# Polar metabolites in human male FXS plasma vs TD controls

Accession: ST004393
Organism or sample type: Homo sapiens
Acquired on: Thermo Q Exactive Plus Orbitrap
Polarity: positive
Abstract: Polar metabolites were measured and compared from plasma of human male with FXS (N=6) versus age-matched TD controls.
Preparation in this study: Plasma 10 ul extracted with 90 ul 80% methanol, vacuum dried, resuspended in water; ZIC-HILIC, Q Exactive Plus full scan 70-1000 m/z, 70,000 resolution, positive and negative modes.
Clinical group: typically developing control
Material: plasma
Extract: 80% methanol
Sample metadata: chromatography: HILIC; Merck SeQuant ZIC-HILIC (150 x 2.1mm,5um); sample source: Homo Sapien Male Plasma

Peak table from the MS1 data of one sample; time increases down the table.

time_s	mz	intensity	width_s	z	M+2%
584	162.102	9.8e4	39	-	-
584	73.077	9.8e4	58	-	-
584	132.121	9.2e4	78	-	-
584	121.076	8.8e4	59	-	-
584	167.118	7.9e4	61	-	-
584	159.092	7.1e4	20	-	-
584	130.123	6.7e4	35	-	-
584	147.092	5.2e4	14	-	-
584	218.129	5.1e4	12	-	-
584	188.092	5.1e4	12	-	-
584	208.108	4.5e4	12	-	-
586	136.022	1.1e5	89	-	-
586	119.086	9.2e4	20	-	-
586	279.093	8.1e4	63	-	-
586	131.082	8.0e4	71	-	-
586	112.112	6.8e4	48	-	-
586	136.097	6.5e4	59	-	-
586	239.160	6.5e4	53	-	-
586	326.228	6.2e4	50	-	-
586	134.118	5.8e4	50	-	-
586	150.112	5.5e4	14	-	-
586	140.071	5.2e4	13	-	-
586	169.133	4.9e4	9	-	-
587	223.165	1.2e5	74	-	-
587	99.056	8.8e4	81	-	-
587	119.061	6.6e4	16	-	-
587	184.144	4.9e4	12	-	-
589	279.159	1.3e5	93	-	-
589	310.114	6.8e4	33	-	-
589	108.045	6.6e4	30	-	-
589	248.196	5.6e4	17	-	-
589	148.108	5.6e4	16	-	-
589	757.350	5.3e4	7	-	-
590	106.100	1.2e5	102	-	-
590	218.984	8.2e4	16	-	-
590	101.108	7.7e4	62	-	-
590	966.273	7.1e4	12	-	-
590	170.096	6.4e4	30	-	-
592	104.102	9.9e4	12	-	-
593	203.175	3.9e5	99	-	-
593	152.118	3.5e5	88	-	-
593	164.118	1.7e5	55	-	-
593	155.118	9.0e4	88	-	-
593	200.139	5.1e4	12	-	-
593	122.006	5.0e4	32	-	-
593	182.092	5.0e4	14	-	-
596	471.006	6.8e4	7	-	-
597	104.111	3.0e5	16	-	-
597	339.037	1.3e5	12	-	-
597	161.165	7.9e4	38	-	-
599	104.104	2.3e5	12	-	-
600	337.171	3.8e5	12	-	-
600	205.155	1.6e5	16	-	-
602	295.150	1.5e5	14	-	-
603	309.165	1.8e5	13	-	-
606	183.080	1.2e5	102	-	-
607	780.852	2.1e5	7	-	-
609	780.881	1.9e5	10	-	-
609	851.692	1.1e5	17	-	-
610	759.689	1.5e5	12	-	-
612	826.814	1.1e5	13	-	-
612	139.050	9.0e4	9	-	-
613	427.095	3.1e5	10	-	-
613	803.393	2.8e5	13	-	-
615	151.096	9.2e4	12	-	-
616	739.810	2.0e5	19	-	-
618	758.404	1.6e5	12	-	-
618	760.046	1.3e5	7	-	-
619	779.156	2.0e5	13	-	-
619	370.073	1.8e5	12	-	-
620	851.717	1.6e5	10	-	-
622	781.049	3.7e5	20	-	-
622	780.937	2.5e5	19	-	-
622	803.189	2.0e5	13	-	-
622	803.372	1.4e5	13	-	-
622	230.150	1.1e5	63	-	-
622	105.099	8.6e4	25	-	-
623	803.251	1.8e5	22	-	-
623	801.614	1.7e5	10	-	-
623	776.085	9.6e4	12	-	-
625	721.018	2.1e5	22	-	-
625	268.186	1.4e5	99	-	-
626	739.887	2.1e5	23	-	-
626	801.533	1.2e5	13	-	-
628	304.161	1.9e5	10	-	-
628	142.948	9.6e4	14	-	-
629	826.933	2.3e5	10	-	-
629	124.041	1.5e5	82	-	-
629	276.155	1.4e5	9	-	-
631	220.925	1.2e5	65	-	-
631	134.118	1.2e5	16	-	-
631	146.129	8.6e4	13	-	-
632	780.994	2.5e5	19	-	-
633	780.881	1.6e5	19	-	-
633	182.129	1.1e5	40	-	-
633	183.113	9.7e4	82	-	-
635	231.134	9.0e4	16	-	-
635	139.106	8.9e4	163	-	-
635	167.154	7.3e4	9	-	-
636	158.129	2.0e5	27	-	-
